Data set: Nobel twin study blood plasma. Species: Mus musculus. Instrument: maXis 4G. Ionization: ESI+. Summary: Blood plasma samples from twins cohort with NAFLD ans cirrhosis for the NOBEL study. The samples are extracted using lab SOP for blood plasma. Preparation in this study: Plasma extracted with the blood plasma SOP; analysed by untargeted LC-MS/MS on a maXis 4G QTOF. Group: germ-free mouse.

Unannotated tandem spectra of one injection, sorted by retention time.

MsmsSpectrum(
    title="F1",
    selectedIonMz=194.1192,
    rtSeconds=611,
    mz_values=[153.949, 125.967, 151.955, 107.960, 136.051, 121.974, 150.934, 164.983, 83.049, 109.958, 135.044, 168.889, 168.076, 171.961, 130.999, 152.957, 146.972, 172.983],
    intensity_values=[999, 690, 531, 484, 397, 389, 373, 341, 325, 293, 285, 270, 254, 254, 246, 246, 238, 238]
)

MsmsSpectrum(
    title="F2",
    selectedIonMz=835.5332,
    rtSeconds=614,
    mz_values=[184.074, 575.505, 576.511, 832.588, 380.272, 251.094, 146.983, 649.516, 543.955, 341.316, 478.360, 502.094, 833.616, 367.195, 628.520, 787.471, 135.120, 408.775],
    intensity_values=[999, 353, 275, 233, 173, 146, 124, 122, 118, 111, 109, 109, 109, 100, 98, 98, 91, 89]
)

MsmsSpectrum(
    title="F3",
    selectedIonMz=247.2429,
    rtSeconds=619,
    mz_values=[247.241, 221.152, 176.125, 124.086, 222.158, 203.138, 212.142, 194.132, 233.151, 235.912, 135.114, 137.963, 220.269, 80.948, 206.139, 221.190, 240.284, 131.004],
    intensity_values=[999, 753, 417, 391, 371, 367, 356, 246, 231, 231, 216, 206, 206, 186, 181, 176, 171, 166]
)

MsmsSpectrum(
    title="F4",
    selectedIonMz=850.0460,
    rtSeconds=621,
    mz_values=[808.002, 808.998, 175.992, 850.040, 155.982, 184.077, 166.008, 227.924, 236.108, 309.095, 411.232, 419.411, 228.913, 240.969, 362.140, 117.088, 652.090, 846.563],
    intensity_values=[999, 252, 150, 97, 96, 94, 86, 86, 80, 77, 77, 74, 72, 72, 72, 70, 67, 67]
)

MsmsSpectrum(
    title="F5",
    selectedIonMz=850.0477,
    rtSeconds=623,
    mz_values=[807.999, 809.005, 184.073, 850.058, 227.924, 471.953, 675.986, 542.486, 411.947, 848.474, 246.913, 541.415, 233.902, 385.272, 482.229, 209.924, 317.967, 331.950],
    intensity_values=[999, 308, 239, 190, 153, 117, 114, 91, 87, 72, 69, 69, 66, 64, 63, 61, 61, 61]
)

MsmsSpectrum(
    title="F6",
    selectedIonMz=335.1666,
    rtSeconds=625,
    mz_values=[335.169, 225.042, 111.084, 181.025, 170.999, 226.222, 131.004, 163.152, 333.138, 95.086, 199.002, 213.037, 142.999, 109.088, 166.980, 129.128, 175.012, 114.092],
    intensity_values=[999, 223, 196, 181, 166, 161, 151, 149, 146, 136, 129, 129, 121, 119, 119, 117, 117, 112]
)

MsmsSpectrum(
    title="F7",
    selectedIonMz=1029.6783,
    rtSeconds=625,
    mz_values=[184.074, 1029.677, 339.214, 725.574, 506.383, 667.333, 613.019, 392.048, 233.020, 121.098, 959.858],
    intensity_values=[999, 210, 68, 52, 50, 48, 47, 46, 45, 43, 40]
)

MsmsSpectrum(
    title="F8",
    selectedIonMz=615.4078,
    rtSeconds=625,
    mz_values=[335.168, 334.168, 336.170, 337.167, 353.175, 333.156, 338.346, 227.047, 283.117, 331.136, 352.168, 282.285, 87.046, 237.056, 354.176, 114.091],
    intensity_values=[999, 255, 250, 184, 137, 105, 81, 57, 56, 55, 51, 48, 48, 47, 43, 41]
)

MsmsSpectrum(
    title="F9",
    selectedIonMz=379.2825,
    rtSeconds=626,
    mz_values=[379.281, 334.158, 336.165, 319.197, 319.121, 338.217, 125.021, 131.000, 364.194, 354.022, 340.860, 111.046, 130.073, 338.172, 162.985, 165.987, 337.208, 83.093],
    intensity_values=[999, 44, 34, 31, 31, 30, 29, 28, 26, 24, 22, 21, 21, 20, 20, 20, 20, 19]
)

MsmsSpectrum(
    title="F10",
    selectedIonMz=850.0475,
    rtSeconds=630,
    mz_values=[808.001, 850.054, 809.004, 542.493, 360.742, 675.977, 184.073, 239.091, 355.080, 249.014, 368.975, 810.038, 355.184, 478.349, 172.000, 421.317, 812.231, 846.515],
    intensity_values=[999, 305, 155, 131, 124, 124, 118, 115, 113, 109, 100, 98, 89, 89, 81, 81, 81, 81]
)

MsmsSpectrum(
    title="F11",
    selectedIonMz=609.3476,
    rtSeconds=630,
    mz_values=[609.352, 607.328, 121.100, 335.264, 445.795, 515.263, 188.943, 447.955, 502.009, 184.075, 293.204, 197.126, 606.875, 330.147, 538.257, 167.067, 341.149, 195.090],
    intensity_values=[999, 126, 97, 89, 89, 89, 85, 85, 85, 83, 83, 79, 79, 75, 75, 72, 72, 70]
)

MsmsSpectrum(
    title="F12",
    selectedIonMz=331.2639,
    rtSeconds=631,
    mz_values=[331.259, 95.086, 97.067, 295.243, 249.182, 81.071, 122.096, 149.138, 240.268, 308.212, 121.101, 181.122, 183.071, 258.863, 200.853, 147.119, 164.079, 240.914],
    intensity_values=[999, 149, 130, 106, 105, 93, 91, 84, 82, 82, 79, 79, 79, 79, 77, 76, 76, 74]
)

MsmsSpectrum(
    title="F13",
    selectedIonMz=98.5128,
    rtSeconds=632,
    mz_values=[87.005, 96.010, 88.006, 78.002, 88.918],
    intensity_values=[999, 293, 275, 160, 73]
)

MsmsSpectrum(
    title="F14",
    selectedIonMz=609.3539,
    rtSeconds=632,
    mz_values=[609.356, 607.330, 170.108, 192.039, 378.163, 535.260, 198.087, 123.044, 417.187, 589.912, 123.072, 296.165, 327.155, 293.137, 329.031, 385.283, 115.082, 139.121],
    intensity_values=[999, 214, 118, 118, 116, 116, 111, 103, 103, 100, 95, 95, 95, 93, 93, 93, 90, 88]
)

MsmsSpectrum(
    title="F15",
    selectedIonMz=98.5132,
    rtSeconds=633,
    mz_values=[96.011, 88.006, 97.009, 87.006, 78.997, 78.000, 89.006, 96.988],
    intensity_values=[999, 405, 317, 292, 213, 146, 119, 85]
)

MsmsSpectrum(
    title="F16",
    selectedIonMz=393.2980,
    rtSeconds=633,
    mz_values=[393.297, 368.288, 118.919, 171.026, 252.050, 391.275, 181.084, 198.096, 99.041, 353.287, 237.076, 120.082, 149.020, 338.307, 195.141, 323.120, 371.280, 391.178],
    intensity_values=[999, 108, 92, 71, 71, 70, 69, 61, 52, 52, 50, 48, 48, 47, 46, 46, 44, 44]
)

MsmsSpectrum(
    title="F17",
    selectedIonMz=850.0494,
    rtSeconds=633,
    mz_values=[808.009, 808.997, 299.933, 577.511, 184.080, 212.919, 136.064, 301.065, 519.139, 483.235, 208.105, 121.068, 850.048, 349.157, 505.359, 275.968, 655.964, 398.971],
    intensity_values=[999, 209, 127, 87, 83, 81, 80, 80, 80, 71, 69, 66, 66, 64, 63, 61, 61, 60]
)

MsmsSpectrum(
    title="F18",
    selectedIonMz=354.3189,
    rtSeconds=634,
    mz_values=[331.302, 354.318, 313.293, 332.307, 131.088, 349.315, 314.289, 77.009, 147.086, 111.066, 95.017, 295.280, 113.079, 99.063, 117.074, 184.077, 75.028, 333.296],
    intensity_values=[999, 887, 477, 434, 284, 221, 192, 175, 171, 138, 119, 116, 103, 97, 92, 85, 84, 82]
)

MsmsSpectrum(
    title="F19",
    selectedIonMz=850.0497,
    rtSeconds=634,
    mz_values=[808.001, 850.045, 184.076, 808.997, 212.134, 809.992, 315.948, 478.356, 808.106, 486.998, 501.379, 95.090, 246.944, 463.216, 594.245, 626.532, 756.651, 234.968],
    intensity_values=[999, 419, 368, 205, 96, 96, 87, 87, 85, 83, 83, 81, 81, 81, 81, 81, 81, 79]
)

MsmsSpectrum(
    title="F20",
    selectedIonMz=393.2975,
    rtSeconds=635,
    mz_values=[393.297, 368.787, 233.225, 124.945, 85.030, 224.137, 307.990, 368.289, 109.063, 133.030, 229.926, 256.963, 146.977, 354.286, 391.192, 279.110, 95.050, 172.042],
    intensity_values=[999, 106, 93, 75, 69, 67, 62, 62, 61, 61, 61, 61, 59, 59, 59, 57, 52, 52]
)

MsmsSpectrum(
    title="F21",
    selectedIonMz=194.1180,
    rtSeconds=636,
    mz_values=[135.047, 107.961, 151.941, 84.942, 153.953, 134.076, 135.120, 89.059, 136.097, 132.997, 155.978, 183.051, 107.051, 169.955, 185.014, 151.975, 109.958, 170.942],
    intensity_values=[999, 804, 743, 634, 597, 560, 524, 487, 439, 414, 402, 390, 378, 341, 341, 292, 280, 244]
)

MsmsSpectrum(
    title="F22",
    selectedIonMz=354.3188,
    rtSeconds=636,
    mz_values=[331.303, 354.324, 332.309, 313.290, 349.314, 264.264, 333.309, 77.007, 95.015, 121.067, 113.077, 93.039, 97.100, 117.075, 184.072, 99.062, 115.060, 75.027],
    intensity_values=[999, 385, 238, 220, 163, 132, 98, 66, 66, 66, 61, 59, 58, 56, 55, 47, 47, 45]
)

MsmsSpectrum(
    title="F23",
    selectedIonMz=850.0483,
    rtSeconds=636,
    mz_values=[808.001, 850.041, 809.001, 245.939, 184.072, 411.938, 848.451, 504.372, 227.925, 161.023, 273.960, 386.008, 431.949, 155.982, 299.745, 314.006, 248.915, 258.963],
    intensity_values=[999, 264, 173, 134, 114, 96, 92, 88, 80, 79, 71, 71, 71, 65, 63, 63, 62, 62]
)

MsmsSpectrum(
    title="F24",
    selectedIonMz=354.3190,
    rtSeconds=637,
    mz_values=[331.303, 354.320, 313.291, 332.307, 349.309, 131.091, 147.085, 184.075, 113.080, 295.284, 350.313, 77.007, 93.039, 117.073, 314.307, 83.088, 95.017, 97.104],
    intensity_values=[999, 398, 312, 264, 253, 228, 164, 158, 151, 150, 135, 114, 99, 85, 77, 67, 67, 67]
)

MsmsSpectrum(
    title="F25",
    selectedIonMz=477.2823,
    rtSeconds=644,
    mz_values=[477.287, 166.983, 251.063, 305.140, 307.103, 417.317, 366.169, 123.043, 125.001, 169.045, 185.008, 163.015, 215.081, 279.926, 285.898, 95.084, 363.157, 453.714],
    intensity_values=[999, 212, 198, 169, 166, 162, 155, 148, 145, 141, 141, 138, 138, 138, 138, 131, 131, 131]
)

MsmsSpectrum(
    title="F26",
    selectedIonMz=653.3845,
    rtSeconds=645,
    mz_values=[653.389, 184.074, 287.105, 565.834, 477.186, 86.096, 407.287, 505.314, 348.908, 380.269, 242.051, 616.133, 134.920, 187.087, 241.112, 324.235, 352.668, 132.983],
    intensity_values=[999, 189, 128, 123, 121, 118, 116, 116, 96, 96, 93, 91, 81, 81, 81, 81, 81, 78]
)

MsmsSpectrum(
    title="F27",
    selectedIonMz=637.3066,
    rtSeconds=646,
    mz_values=[637.306, 393.083, 337.024, 581.235, 311.298, 525.185, 123.076, 526.191, 353.160, 397.887, 250.032, 232.074, 217.130, 274.029, 101.067, 113.061, 349.165, 377.169],
    intensity_values=[999, 337, 323, 200, 140, 123, 120, 118, 116, 111, 106, 99, 96, 94, 89, 89, 89, 89]
)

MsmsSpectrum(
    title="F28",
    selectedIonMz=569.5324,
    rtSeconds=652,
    mz_values=[569.533, 317.254, 123.082, 405.330, 121.069, 95.014, 383.172, 181.069, 429.114, 165.093, 299.237, 75.027, 511.823, 567.266, 184.075, 79.053, 93.035, 251.018],
    intensity_values=[999, 74, 62, 48, 47, 46, 43, 42, 39, 35, 35, 34, 34, 34, 33, 32, 32, 32]
)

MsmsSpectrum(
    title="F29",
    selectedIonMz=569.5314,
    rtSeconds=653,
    mz_values=[569.533, 317.257, 444.729, 566.583, 314.220, 539.743, 567.338, 185.116, 403.765, 453.243, 566.650, 95.016, 130.998, 166.947, 303.176, 339.220, 446.186, 471.231],
    intensity_values=[999, 282, 230, 213, 187, 182, 182, 178, 174, 174, 169, 161, 161, 161, 161, 161, 161, 161]
)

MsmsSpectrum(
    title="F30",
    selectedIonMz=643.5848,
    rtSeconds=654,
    mz_values=[643.579, 171.016, 641.299, 121.015, 393.316, 351.803, 284.118, 528.958, 360.314, 640.353, 391.300, 497.384, 184.076, 164.081, 409.901, 208.128, 523.297, 425.223],
    intensity_values=[999, 485, 426, 299, 260, 255, 245, 225, 211, 211, 196, 191, 186, 181, 181, 176, 176, 171]
)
